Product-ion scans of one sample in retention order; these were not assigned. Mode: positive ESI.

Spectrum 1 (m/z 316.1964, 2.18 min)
m/z 87.0446 / 100; 89.0602 / 5; 131.0703 / 10; 157.0859 / 6; 175.0964 / 66; 263.1487 / 40; 281.1591 / 5.

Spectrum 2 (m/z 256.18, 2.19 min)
m/z 89.0602 / 53; 133.0860 / 55; 151.0964 / 6; 177.1118 / 11; 195.1227 / 3; 238.1066 / 3; 239.1487 / 100.

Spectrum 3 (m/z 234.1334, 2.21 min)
m/z 84.0448 / 2; 86.0606 / 20; 90.0554 / 27; 103.0759 / 2; 104.0709 / 53; 109.0649 / 2; 112.0399 / 2; 124.0756 / 3; 130.0499 / 16; 142.0860 / 2; 160.0970 / 2; 188.1273 / 13; 198.1124 / 41; 216.1228 / 100; 234.1332 / 99.

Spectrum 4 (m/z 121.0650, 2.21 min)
m/z 79.9495 / 3; 84.9605 / 1; 91.0547 / 19; 93.0703 / 34; 95.0497 / 10; 103.0546 / 22; 103.1336 / 1; 115.9703 / 10; 121.0650 / 100.

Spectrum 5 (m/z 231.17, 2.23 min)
m/z 84.0816 / 3; 84.9604 / 3; 86.0970 / 79; 101.0087 / 3; 115.0866 / 6; 132.1017 / 63; 185.1651 / 26; 231.1698 / 100.

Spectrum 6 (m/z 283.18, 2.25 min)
m/z 89.0602 / 100; 133.0859 / 68; 151.0963 / 4; 177.1121 / 16; 195.1230 / 3; 239.1483 / 5.

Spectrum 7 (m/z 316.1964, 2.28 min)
m/z 87.0446 / 100; 89.0601 / 4; 131.0703 / 9; 157.0860 / 6; 175.0964 / 61; 263.1487 / 38; 281.1589 / 4.

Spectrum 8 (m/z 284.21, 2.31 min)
m/z 89.0602 / 35; 90.0634 / 9; 133.0859 / 33; 134.0893 / 9; 151.0963 / 2; 177.1117 / 7; 178.1151 / 3; 195.1227 / 2; 239.1487 / 100; 284.2068 / 4.

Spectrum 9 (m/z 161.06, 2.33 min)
m/z 78.9504 / 11; 104.0311 / 5; 113.0364 / 3; 113.9638 / 5; 114.9714 / 26; 117.0390 / 6; 126.0438 / 34; 137.9868 / 100; 139.0516 / 82; 148.0567 / 11.

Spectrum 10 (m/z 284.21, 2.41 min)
m/z 89.0602 / 100; 90.0635 / 48; 133.0859 / 56; 134.0893 / 54; 177.1120 / 11; 178.1154 / 19; 195.1229 / 2; 196.1261 / 5; 239.1486 / 12; 240.1522 / 6.

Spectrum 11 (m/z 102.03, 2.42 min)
m/z 78.9976 / 11; 79.0185 / 100; 84.0449 / 5; 85.0289 / 4; 88.0236 / 76; 90.0014 / 3; 97.0079 / 68; 99.0069 / 3.

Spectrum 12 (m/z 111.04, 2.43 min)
m/z 79.0184 / 30; 83.0499 / 5; 87.0049 / 11; 88.0047 / 100; 88.0240 / 14; 93.0707 / 5; 96.0101 / 3; 97.0099 / 76; 106.0043 / 3; 106.0156 / 4.

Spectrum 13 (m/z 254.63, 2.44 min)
m/z 76.9089 / 4; 93.0114 / 4; 93.9374 / 4; 98.1023 / 4; 116.8769 / 5; 120.0810 / 100; 136.0757 / 6; 143.8510 / 4; 175.0954 / 14; 175.1186 / 21; 193.1443 / 5; 209.1386 / 9; 213.9209 / 11; 231.9333 / 5; 236.0900 / 5; 237.1235 / 5.

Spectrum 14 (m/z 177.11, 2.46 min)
m/z 88.9690 / 13; 89.0602 / 100; 90.9482 / 3; 107.9508 / 5; 114.9715 / 9; 125.9615 / 4; 128.9507 / 64; 133.0860 / 5; 135.9455 / 27; 145.0284 / 3; 146.9612 / 48; 149.0232 / 20; 153.9556 / 21; 158.9609 / 14; 159.0441 / 2; 177.1131 / 17.

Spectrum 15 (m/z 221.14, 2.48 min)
m/z 87.0448 / 4; 89.0602 / 100; 111.0812 / 4; 133.0859 / 49; 169.9226 / 3; 186.0907 / 7; 202.0663 / 3; 212.9967 / 3.

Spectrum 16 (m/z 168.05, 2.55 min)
m/z 104.0310 / 5; 113.0360 / 5; 116.9663 / 6; 117.0385 / 8; 126.0438 / 39; 133.0333 / 3; 135.0489 / 2; 139.0515 / 100; 139.9823 / 6; 144.9614 / 3; 146.0410 / 21; 148.0568 / 21; 155.0462 / 6; 163.0279 / 4.

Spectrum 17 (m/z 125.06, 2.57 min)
m/z 79.0548 / 31; 81.0706 / 7; 83.0497 / 4; 95.0497 / 6; 97.0288 / 2; 97.0652 / 100; 125.0599 / 9.

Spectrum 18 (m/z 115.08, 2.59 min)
m/z 79.0548 / 3; 80.0584 / 4; 87.0445 / 4; 90.9482 / 17; 91.9487 / 12; 97.0652 / 100.

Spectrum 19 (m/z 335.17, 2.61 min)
m/z 233.0693 / 2; 251.0798 / 1; 303.1411 / 60; 317.1198 / 2; 335.1671 / 100.

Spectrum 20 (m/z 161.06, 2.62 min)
m/z 78.9501 / 3; 97.0653 / 2; 104.0310 / 6; 113.0361 / 8; 114.9714 / 18; 115.0755 / 8; 117.0387 / 2; 119.0017 / 5; 125.0598 / 6; 126.0439 / 39; 133.0645 / 2; 135.0489 / 2; 137.9868 / 67; 139.0515 / 100; 143.0707 / 10; 148.0568 / 23.

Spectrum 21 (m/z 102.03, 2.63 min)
m/z 79.0184 / 100; 84.0451 / 3; 85.0290 / 2; 88.0236 / 78; 91.0016 / 3; 97.0080 / 37; 97.0292 / 3.

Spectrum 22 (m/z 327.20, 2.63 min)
m/z 87.0445 / 3; 89.0602 / 100; 133.0860 / 95; 177.1121 / 27; 221.1384 / 5; 239.1488 / 6; 283.1746 / 5; 327.2009 / 52.

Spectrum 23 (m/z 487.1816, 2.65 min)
m/z 229.1553 / 2; 393.2093 / 100; 423.2197 / 20; 487.1809 / 97.

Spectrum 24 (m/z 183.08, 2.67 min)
m/z 90.9481 / 1; 97.9692 / 1; 105.0339 / 1; 113.9639 / 31; 126.0439 / 2; 131.9743 / 14; 137.0790 / 1; 139.0516 / 7; 141.9586 / 11; 148.0567 / 1; 155.9745 / 1; 159.9691 / 11; 161.0646 / 32; 163.0275 / 1; 165.0738 / 2; 177.9558 / 1; 183.0777 / 100.

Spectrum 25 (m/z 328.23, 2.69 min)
m/z 87.0445 / 3; 89.0602 / 100; 90.0635 / 33; 133.0859 / 79; 134.0893 / 48; 177.1120 / 22; 178.1153 / 18; 221.1371 / 2; 222.1412 / 4; 239.1489 / 3; 240.1519 / 4; 283.1747 / 56; 284.1775 / 6; 328.2330 / 6.

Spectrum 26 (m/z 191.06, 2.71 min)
m/z 87.0445 / 5; 89.0602 / 11; 103.0394 / 4; 105.9632 / 2; 109.1012 / 2; 116.9662 / 13; 125.0246 / 8; 138.0323 / 100; 139.9820 / 18; 147.0376 / 94; 160.0454 / 26; 167.9769 / 57; 169.0508 / 72; 178.9999 / 14; 182.0560 / 8; 182.0700 / 8; 191.0638 / 61.

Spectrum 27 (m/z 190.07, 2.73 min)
m/z 126.0438 / 9; 137.0345 / 3; 139.0515 / 35; 144.1018 / 3; 146.0406 / 5; 148.0564 / 6; 152.0594 / 10; 159.0484 / 3; 161.0645 / 100; 166.9809 / 4; 168.0541 / 18; 190.0672 / 96.

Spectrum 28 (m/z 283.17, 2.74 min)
m/z 89.0602 / 100; 133.0859 / 69; 177.1120 / 20; 195.1226 / 4; 239.1487 / 4.

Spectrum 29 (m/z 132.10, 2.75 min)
m/z 86.0969 / 100; 89.0025 / 2; 90.9482 / 18; 99.0037 / 5; 108.9585 / 2; 113.9639 / 33; 122.0191 / 11.

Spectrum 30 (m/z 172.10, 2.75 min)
m/z 83.0861 / 11; 89.9404 / 3; 98.0969 / 3; 107.9507 / 5; 125.9610 / 5; 126.0914 / 100; 130.9664 / 22; 148.9769 / 36; 172.0966 / 45.

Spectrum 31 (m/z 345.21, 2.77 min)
m/z 89.0602 / 38; 90.0634 / 15; 133.0859 / 36; 134.0892 / 27; 177.1120 / 10; 178.1154 / 11; 222.1415 / 3; 240.1518 / 3; 284.1779 / 4; 327.2012 / 2; 328.2043 / 100.

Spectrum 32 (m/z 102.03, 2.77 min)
m/z 78.9974 / 4; 79.0184 / 100; 84.0450 / 2; 88.0236 / 66; 97.0080 / 36; 97.0290 / 4.

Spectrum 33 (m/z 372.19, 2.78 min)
m/z 89.0602 / 27; 103.0392 / 3; 133.0859 / 39; 177.1119 / 14; 221.1382 / 4; 239.1488 / 3; 283.1744 / 4; 327.2009 / 100; 355.1590 / 2.

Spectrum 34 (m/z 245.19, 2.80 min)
m/z 86.0969 / 100; 132.1019 / 5; 199.1803 / 4.

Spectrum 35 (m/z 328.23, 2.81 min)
m/z 87.0446 / 3; 89.0602 / 100; 90.0635 / 35; 99.0445 / 2; 133.0859 / 84; 134.0893 / 49; 177.1121 / 21; 178.1154 / 18; 221.1369 / 2; 222.1415 / 5; 239.1472 / 3; 240.1521 / 4; 283.1747 / 49; 284.1784 / 5; 328.2306 / 5.

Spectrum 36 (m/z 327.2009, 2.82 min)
m/z 87.0446 / 3; 89.0602 / 94; 133.0859 / 100; 177.1120 / 27; 221.1384 / 5; 239.1488 / 5; 283.1752 / 5; 327.2008 / 53.

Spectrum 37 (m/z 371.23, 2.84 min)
m/z 87.0445 / 4; 89.0602 / 100; 131.0703 / 2; 133.0859 / 91; 177.1120 / 32; 221.1383 / 5; 283.1749 / 5; 327.2009 / 5; 371.2271 / 41.

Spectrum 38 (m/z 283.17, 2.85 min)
m/z 89.0602 / 100; 96.0447 / 3; 107.0707 / 2; 133.0860 / 74; 146.0602 / 5; 177.1120 / 23; 188.0705 / 32; 195.1229 / 5; 239.1488 / 4; 283.1732 / 30.

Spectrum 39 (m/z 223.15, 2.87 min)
m/z 81.0705 / 5; 89.0602 / 100; 117.0912 / 94; 133.0859 / 43; 135.1017 / 2; 149.0594 / 2; 161.1172 / 6; 177.1012 / 2; 179.1278 / 2; 205.0985 / 3; 223.1537 / 18.

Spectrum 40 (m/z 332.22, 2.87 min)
m/z 84.0449 / 3; 84.0818 / 2; 86.0970 / 41; 118.0862 / 4; 128.1072 / 10; 130.0656 / 2; 132.1020 / 9; 142.1227 / 10; 152.1068 / 5; 169.1336 / 2; 173.1283 / 47; 183.1124 / 3; 187.1438 / 58; 197.1279 / 3; 200.0731 / 2; 201.1231 / 82; 215.1388 / 100; 219.1331 / 37; 229.1178 / 8; 233.1492 / 43; 243.1345 / 3; 255.1216 / 4; 314.2063 / 22; 332.2191 / 32.

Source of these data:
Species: Homo sapiens
Instrument: Q Exactive
Study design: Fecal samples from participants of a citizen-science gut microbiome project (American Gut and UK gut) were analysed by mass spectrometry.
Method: Q Exactive
Material: feces
Dataset: AMG SeedGrant
